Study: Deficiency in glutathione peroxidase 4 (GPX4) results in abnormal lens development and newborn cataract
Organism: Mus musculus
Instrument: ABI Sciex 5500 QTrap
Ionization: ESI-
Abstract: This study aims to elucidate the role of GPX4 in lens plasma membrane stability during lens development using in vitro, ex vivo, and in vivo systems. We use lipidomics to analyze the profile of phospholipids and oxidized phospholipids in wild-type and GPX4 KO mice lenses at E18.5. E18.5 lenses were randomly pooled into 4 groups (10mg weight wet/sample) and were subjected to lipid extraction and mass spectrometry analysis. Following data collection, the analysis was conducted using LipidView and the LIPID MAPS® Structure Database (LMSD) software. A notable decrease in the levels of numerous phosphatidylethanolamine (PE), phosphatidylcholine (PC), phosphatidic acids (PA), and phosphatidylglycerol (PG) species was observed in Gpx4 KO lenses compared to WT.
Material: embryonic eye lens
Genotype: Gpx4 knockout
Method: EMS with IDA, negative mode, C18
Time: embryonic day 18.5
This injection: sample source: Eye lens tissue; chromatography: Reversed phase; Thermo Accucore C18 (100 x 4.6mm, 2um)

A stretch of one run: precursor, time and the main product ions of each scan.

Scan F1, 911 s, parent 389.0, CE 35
{"ions": [[240.5, 292], [244.5, 189], [264.4, 157], [282.3, 388], [288.4, 103], [300.5, 189], [304.5, 340], [308.4, 346], [318.4, 105], [328.5, 999], [340.4, 153], [342.7, 193], [348.4, 846], [368.4, 907]]}

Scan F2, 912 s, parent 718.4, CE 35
{"ions": [[254.6, 999], [317.6, 72], [344.4, 43], [348.4, 51], [376.4, 83], [382.4, 51], [414.6, 109], [428.3, 45], [430.5, 56], [479.8, 72], [554.4, 40], [618.8, 48], [677.8, 40], [718.3, 416]]}

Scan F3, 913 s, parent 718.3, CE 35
{"ions": [[254.7, 999], [300.5, 47], [373.4, 62], [376.4, 47], [445.4, 43], [461.6, 55], [479.8, 221], [552.2, 50], [577.6, 83], [618.6, 52], [637.6, 66], [657.7, 78], [697.8, 55], [718.1, 325]]}

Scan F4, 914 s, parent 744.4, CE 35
{"ions": [[254.7, 999], [280.6, 872], [282.5, 274], [450.7, 108], [479.8, 426], [505.7, 153], [519.6, 115], [545.0, 153], [579.6, 134], [600.7, 134], [603.8, 127], [635.7, 210], [643.9, 153], [744.2, 668]]}

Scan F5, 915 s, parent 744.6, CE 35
{"ions": [[254.6, 397], [280.7, 999], [281.5, 51], [308.5, 58], [334.4, 96], [368.4, 51], [369.4, 230], [384.5, 96], [422.3, 64], [479.7, 314], [520.3, 96], [540.5, 70], [724.7, 102], [744.3, 659]]}

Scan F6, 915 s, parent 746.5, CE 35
{"ions": [[254.6, 999], [282.8, 291], [298.6, 223], [304.3, 39], [326.5, 233], [342.1, 97], [378.5, 39], [441.2, 58], [461.8, 233], [502.7, 184], [507.6, 116], [582.9, 78], [646.6, 48], [686.4, 272]]}

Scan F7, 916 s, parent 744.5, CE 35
{"ions": [[231.4, 86], [254.5, 382], [280.6, 999], [281.7, 111], [282.8, 197], [374.6, 55], [476.4, 49], [479.7, 86], [505.7, 111], [520.7, 55], [600.5, 62], [624.6, 74], [724.4, 55], [744.3, 395]]}

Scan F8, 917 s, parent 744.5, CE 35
{"ions": [[254.5, 575], [280.6, 999], [282.6, 325], [308.7, 350], [362.1, 75], [408.5, 50], [448.4, 50], [461.6, 312], [476.6, 50], [479.8, 612], [512.7, 62], [540.5, 62], [704.6, 150], [744.4, 262]]}

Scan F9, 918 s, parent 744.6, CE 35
{"ions": [[254.7, 999], [280.6, 974], [281.4, 100], [282.6, 250], [444.4, 200], [450.4, 50], [476.4, 83], [479.7, 216], [490.7, 117], [493.0, 50], [540.4, 83], [573.7, 100], [584.5, 92], [744.8, 266]]}

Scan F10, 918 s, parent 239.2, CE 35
{"ions": [[128.5, 77], [134.3, 102], [154.3, 991], [166.8, 64], [170.4, 269], [178.3, 154], [190.3, 141], [194.5, 956], [195.4, 90], [196.4, 999], [198.3, 414], [210.4, 77], [218.4, 329], [239.4, 209]]}

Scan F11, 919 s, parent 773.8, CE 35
{"ions": [[280.6, 491], [281.6, 999], [282.3, 403], [283.0, 315], [283.5, 350], [308.7, 806], [309.4, 718], [494.2, 420], [508.7, 543], [673.6, 298], [713.8, 350], [753.8, 911], [755.6, 298], [773.7, 596]]}

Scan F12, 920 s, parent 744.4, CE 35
{"ions": [[254.7, 242], [280.6, 999], [281.6, 76], [282.1, 136], [376.3, 91], [426.0, 136], [450.5, 91], [470.5, 159], [479.9, 159], [480.5, 114], [506.0, 83], [519.7, 91], [683.9, 151], [744.1, 560]]}

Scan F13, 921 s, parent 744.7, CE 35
{"ions": [[254.6, 393], [280.6, 999], [281.3, 115], [283.0, 213], [382.3, 246], [414.5, 131], [436.7, 123], [479.6, 336], [506.0, 123], [520.4, 98], [564.7, 123], [640.6, 115], [644.7, 106], [724.8, 115]]}

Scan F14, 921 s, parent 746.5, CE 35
{"ions": [[254.7, 787], [282.6, 726], [320.3, 121], [334.5, 61], [375.4, 61], [388.4, 121], [410.3, 999], [458.6, 242], [474.4, 121], [500.4, 394], [526.8, 242], [578.3, 91]]}

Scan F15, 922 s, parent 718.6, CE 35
{"ions": [[226.9, 93], [254.6, 999], [255.4, 84], [310.5, 65], [318.5, 56], [401.5, 65], [456.5, 98], [466.6, 79], [479.7, 70], [488.4, 75], [506.5, 84], [574.5, 51], [700.5, 51], [718.4, 229]]}

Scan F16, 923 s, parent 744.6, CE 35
{"ions": [[254.7, 815], [280.6, 999], [282.0, 119], [282.5, 348], [372.3, 130], [430.9, 391], [460.7, 261], [478.0, 163], [479.7, 651], [560.7, 206], [704.8, 163], [724.6, 326], [744.2, 739], [744.8, 434]]}

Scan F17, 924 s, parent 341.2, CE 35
{"ions": [[154.3, 130], [196.4, 500], [214.3, 28], [216.2, 46], [216.7, 46], [236.4, 32], [238.4, 999], [240.4, 35], [252.2, 33], [276.3, 28], [280.4, 579], [300.4, 152], [320.4, 137], [322.7, 32]]}

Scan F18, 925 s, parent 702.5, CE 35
{"ions": [[254.4, 359], [280.7, 353], [327.4, 320], [400.4, 255], [429.2, 248], [450.5, 268], [463.7, 627], [474.2, 248], [478.3, 333], [538.5, 307], [582.6, 255], [662.5, 261], [682.7, 490], [702.7, 999]]}

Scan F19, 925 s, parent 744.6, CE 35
{"ions": [[254.5, 393], [280.6, 999], [282.6, 235], [308.4, 98], [366.5, 91], [372.4, 76], [438.4, 106], [476.5, 106], [478.7, 106], [479.8, 605], [544.5, 106], [576.6, 204], [580.5, 98], [744.2, 91]]}

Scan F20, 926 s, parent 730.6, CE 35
{"ions": [[254.7, 910], [302.6, 178], [336.8, 400], [384.4, 155], [402.5, 207], [420.4, 215], [430.4, 170], [434.4, 311], [447.7, 185], [473.8, 488], [479.0, 200], [491.8, 999], [506.5, 244], [730.5, 400]]}

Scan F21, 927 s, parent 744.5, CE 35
{"ions": [[254.5, 729], [280.7, 999], [370.3, 81], [430.5, 63], [467.3, 36], [479.8, 144], [510.1, 135], [520.5, 180], [544.6, 72], [624.5, 54], [676.6, 81], [724.8, 198], [744.2, 189], [744.7, 243]]}

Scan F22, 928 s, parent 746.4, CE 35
{"ions": [[254.6, 999], [281.5, 69], [282.7, 284], [298.2, 146], [310.4, 139], [435.6, 90], [493.2, 97], [507.7, 298], [522.5, 153], [561.6, 104], [562.7, 146], [705.8, 83], [746.2, 229], [746.6, 166]]}

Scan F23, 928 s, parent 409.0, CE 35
{"ions": [[232.7, 170], [264.5, 218], [284.6, 166], [300.4, 196], [304.5, 999], [308.4, 285], [324.5, 203], [328.4, 514], [340.4, 207], [342.4, 159], [348.5, 699], [368.4, 725], [388.5, 851], [390.2, 148]]}

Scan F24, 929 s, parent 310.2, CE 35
{"ions": [[153.2, 150], [171.4, 171], [182.2, 186], [187.0, 166], [203.3, 254], [205.4, 274], [209.5, 326], [229.4, 191], [230.2, 217], [241.5, 191], [249.4, 999], [263.5, 197], [269.2, 310], [289.3, 419]]}

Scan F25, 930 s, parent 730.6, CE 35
{"ions": [[254.6, 999], [280.7, 205], [308.5, 218], [314.3, 212], [390.4, 152], [402.9, 298], [465.7, 205], [473.9, 265], [490.5, 159], [491.8, 788], [542.5, 159], [650.5, 370], [670.8, 304], [730.8, 807]]}

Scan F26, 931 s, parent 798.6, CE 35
{"ions": [[300.5, 41], [302.4, 101], [334.7, 61], [336.6, 32], [372.4, 32], [534.3, 144], [554.5, 52], [558.6, 32], [572.8, 54], [604.9, 47], [634.8, 36], [718.5, 36], [778.8, 74], [798.4, 999]]}

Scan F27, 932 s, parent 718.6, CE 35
{"ions": [[254.5, 999], [314.5, 285], [328.4, 357], [344.5, 285], [376.3, 357], [384.3, 571], [386.4, 500], [420.2, 285], [426.5, 428], [439.4, 357], [442.4, 571], [480.6, 285], [547.0, 476], [558.6, 309]]}

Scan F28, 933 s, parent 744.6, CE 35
{"ions": [[249.7, 143], [254.3, 347], [280.6, 999], [282.6, 367], [283.5, 408], [360.7, 245], [416.3, 163], [460.4, 163], [476.3, 245], [492.3, 163], [496.1, 163], [520.6, 184], [584.6, 652], [597.3, 184]]}

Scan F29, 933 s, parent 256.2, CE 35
{"ions": [[135.4, 333], [160.3, 424], [169.5, 182], [171.4, 666], [175.3, 363], [185.1, 212], [191.6, 242], [195.2, 999], [211.3, 485], [215.4, 606], [219.2, 182], [226.7, 879], [235.2, 606], [235.7, 545]]}

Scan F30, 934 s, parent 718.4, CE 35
{"ions": [[254.6, 999], [370.3, 69], [412.5, 66], [428.6, 76], [440.5, 69], [450.5, 52], [479.6, 135], [492.5, 52], [494.4, 45], [497.6, 62], [513.6, 69], [514.6, 118], [658.6, 45], [718.3, 233]]}

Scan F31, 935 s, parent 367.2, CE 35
{"ions": [[222.4, 150], [240.4, 106], [242.1, 103], [246.3, 150], [260.1, 137], [278.5, 202], [280.4, 103], [282.3, 92], [302.5, 130], [306.4, 999], [318.4, 116], [322.4, 123], [326.5, 927], [346.3, 681]]}

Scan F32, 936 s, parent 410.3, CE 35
{"ions": [[303.5, 397], [305.4, 477], [309.4, 358], [321.5, 271], [322.5, 250], [329.4, 578], [341.5, 322], [345.3, 250], [349.4, 999], [350.4, 280], [365.6, 295], [369.4, 859], [389.4, 662], [410.3, 435]]}

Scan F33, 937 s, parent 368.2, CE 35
{"ions": [[130.4, 752], [217.6, 312], [243.6, 275], [261.4, 275], [283.2, 247], [287.5, 394], [299.5, 697], [303.5, 550], [307.4, 935], [319.3, 403], [323.6, 257], [327.5, 577], [339.2, 266], [347.4, 999]]}

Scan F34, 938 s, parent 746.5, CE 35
{"ions": [[254.6, 999], [281.5, 222], [282.5, 555], [310.9, 240], [314.2, 296], [364.4, 166], [436.4, 185], [438.4, 204], [472.5, 204], [500.5, 176], [502.4, 204], [507.7, 287], [542.6, 231], [746.4, 500]]}

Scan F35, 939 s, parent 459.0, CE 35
{"ions": [[306.5, 223], [312.4, 266], [314.5, 537], [332.4, 206], [334.6, 575], [350.3, 423], [352.5, 353], [354.4, 548], [358.3, 315], [374.5, 217], [378.4, 787], [398.4, 733], [418.4, 999], [438.4, 684]]}

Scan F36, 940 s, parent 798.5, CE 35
{"ions": [[306.5, 23], [308.7, 28], [326.5, 31], [332.5, 28], [335.0, 35], [400.6, 49], [428.9, 24], [442.4, 26], [444.3, 28], [554.7, 30], [561.7, 24], [634.7, 44], [738.6, 34], [798.3, 999]]}

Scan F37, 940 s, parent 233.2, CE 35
{"ions": [[100.2, 132], [116.4, 170], [127.0, 94], [148.2, 283], [164.5, 311], [166.3, 226], [172.4, 603], [186.6, 688], [192.3, 556], [204.4, 518], [212.3, 999], [214.4, 330]]}

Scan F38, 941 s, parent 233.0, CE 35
{"ions": [[128.2, 129], [144.4, 193], [147.2, 258], [164.5, 193], [168.4, 338], [172.3, 532], [186.4, 999], [186.9, 48], [188.6, 403], [192.5, 226], [204.0, 161], [204.5, 226], [212.4, 935], [213.8, 242]]}

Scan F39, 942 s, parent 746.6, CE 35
{"ions": [[254.6, 999], [282.6, 415], [306.8, 272], [311.1, 234], [356.2, 311], [402.5, 285], [454.6, 376], [460.3, 428], [472.8, 428], [507.9, 532], [542.4, 506], [562.7, 311], [726.6, 649], [746.6, 363]]}

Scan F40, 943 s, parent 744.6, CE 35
{"ions": [[254.6, 261], [280.6, 999], [282.0, 114], [376.3, 60], [402.6, 87], [479.7, 127], [486.4, 188], [528.7, 121], [555.5, 80], [560.6, 60], [624.7, 127], [636.7, 141], [704.7, 74], [744.8, 168]]}

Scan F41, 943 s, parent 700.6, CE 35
{"ions": [[280.7, 999], [380.3, 229], [416.5, 202], [417.7, 208], [435.7, 716], [436.3, 169], [444.6, 164], [461.7, 202], [476.4, 262], [560.4, 218], [576.6, 262], [600.6, 333], [680.6, 213], [700.7, 819]]}

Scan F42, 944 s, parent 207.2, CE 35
{"ions": [[110.3, 122], [120.3, 296], [136.3, 214], [138.3, 245], [146.4, 153], [158.4, 235], [162.4, 989], [166.4, 694], [166.9, 490], [176.2, 184], [178.4, 836], [179.1, 479], [186.3, 999], [207.6, 428]]}

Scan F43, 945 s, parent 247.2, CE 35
{"ions": [[112.3, 47], [140.3, 89], [156.3, 74], [162.7, 74], [171.2, 74], [176.5, 84], [178.3, 137], [196.4, 79], [198.7, 47], [200.5, 999], [202.1, 378], [206.3, 352], [218.9, 63], [226.6, 688]]}

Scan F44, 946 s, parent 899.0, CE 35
{"ions": [[394.5, 749], [424.4, 562], [436.5, 375], [438.3, 999], [457.0, 468], [464.6, 656], [512.4, 468], [530.8, 562], [554.7, 437], [558.8, 437], [568.7, 468], [630.5, 656], [818.6, 375], [898.7, 780]]}

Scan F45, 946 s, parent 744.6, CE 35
{"ions": [[254.7, 558], [280.5, 999], [281.7, 139], [282.5, 217], [302.5, 116], [318.2, 255], [432.5, 325], [456.7, 101], [479.8, 139], [528.5, 116], [540.5, 217], [558.9, 209], [676.7, 116], [684.5, 116]]}

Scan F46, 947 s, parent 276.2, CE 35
{"ions": [[111.6, 473], [178.2, 140], [187.2, 350], [188.5, 210], [195.6, 158], [205.3, 281], [218.5, 473], [231.8, 999], [233.1, 421], [235.4, 105], [235.9, 614], [247.3, 298], [255.3, 350], [276.3, 421]]}

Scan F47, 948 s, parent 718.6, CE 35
{"ions": [[254.6, 999], [302.4, 120], [430.3, 153], [442.4, 110], [454.5, 191], [479.7, 258], [534.8, 134], [538.6, 139], [574.5, 120], [638.7, 268], [678.7, 139], [700.6, 129], [718.2, 311], [718.7, 206]]}

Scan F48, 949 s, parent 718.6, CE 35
{"ions": [[241.8, 92], [254.6, 999], [338.5, 77], [344.5, 123], [398.6, 87], [402.6, 231], [418.5, 159], [425.4, 77], [479.6, 251], [494.5, 133], [528.8, 102], [534.4, 87], [678.6, 102], [718.5, 686]]}

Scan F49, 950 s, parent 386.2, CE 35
{"ions": [[237.4, 91], [241.2, 122], [259.6, 104], [297.2, 109], [305.4, 369], [317.3, 230], [320.5, 91], [325.5, 799], [337.4, 96], [341.4, 117], [343.5, 139], [345.4, 352], [348.8, 174], [365.4, 999]]}

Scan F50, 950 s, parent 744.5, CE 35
{"ions": [[167.4, 127], [254.7, 602], [280.6, 999], [282.7, 238], [418.5, 111], [459.5, 159], [460.4, 143], [479.8, 436], [505.9, 381], [543.5, 119], [560.6, 143], [644.6, 206], [704.6, 182], [744.4, 539]]}

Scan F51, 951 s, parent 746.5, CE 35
{"ions": [[254.6, 799], [280.5, 133], [282.8, 366], [414.3, 117], [422.5, 117], [435.5, 125], [446.3, 166], [452.3, 275], [479.6, 117], [499.6, 133], [508.0, 133], [516.4, 208], [575.6, 200], [746.2, 999]]}

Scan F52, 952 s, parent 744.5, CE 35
{"ions": [[254.4, 110], [280.7, 999], [282.5, 50], [304.2, 70], [428.4, 70], [430.2, 120], [465.1, 100], [471.3, 100], [479.8, 60], [505.8, 80], [540.4, 60], [664.8, 60], [704.6, 150], [744.2, 80]]}

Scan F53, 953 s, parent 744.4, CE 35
{"ions": [[254.6, 192], [280.6, 999], [282.5, 72], [332.3, 40], [340.5, 40], [404.4, 72], [480.0, 144], [505.7, 24], [589.6, 96], [724.5, 136], [744.1, 208]]}

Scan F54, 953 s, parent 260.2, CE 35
{"ions": [[155.4, 73], [199.7, 53], [213.5, 999]]}

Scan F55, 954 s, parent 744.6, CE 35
{"ions": [[254.6, 517], [280.5, 999], [302.3, 189], [308.8, 258], [338.5, 189], [362.4, 241], [394.5, 362], [436.4, 172], [456.4, 362], [536.5, 155], [560.4, 568], [580.5, 172], [724.7, 344], [744.3, 706]]}

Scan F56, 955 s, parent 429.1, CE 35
{"ions": [[244.3, 244], [302.3, 268], [304.4, 788], [308.4, 406], [324.5, 284], [328.4, 366], [340.4, 268], [344.6, 284], [348.4, 845], [349.9, 252], [364.4, 252], [368.5, 950], [388.4, 999], [408.4, 569]]}

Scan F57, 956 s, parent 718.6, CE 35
{"ions": [[254.6, 999], [300.5, 134], [306.7, 223], [316.3, 148], [328.5, 153], [430.3, 188], [432.6, 148], [479.7, 213], [494.4, 153], [514.5, 119], [518.4, 188], [678.7, 129], [698.8, 134], [718.7, 544]]}

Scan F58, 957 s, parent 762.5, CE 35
{"ions": [[304.4, 113], [386.6, 161], [387.8, 113], [392.8, 85], [404.9, 185], [405.7, 266], [420.5, 89], [463.8, 218], [491.9, 153], [563.2, 97], [598.6, 85], [702.6, 258], [716.3, 999], [762.6, 230]]}

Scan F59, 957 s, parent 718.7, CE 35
{"ions": [[254.6, 999], [324.2, 203], [360.3, 262], [385.6, 212], [426.6, 372], [428.4, 372], [468.3, 212], [479.6, 288], [514.5, 288], [532.5, 237], [558.7, 245], [594.7, 245], [658.6, 245], [718.5, 482]]}

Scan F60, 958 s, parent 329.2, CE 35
{"ions": [[204.5, 119], [220.6, 110], [224.5, 102], [240.4, 297], [242.4, 119], [244.4, 288], [247.4, 102], [248.6, 127], [264.2, 263], [268.2, 483], [282.5, 127], [288.3, 568], [308.4, 999], [310.8, 288]]}
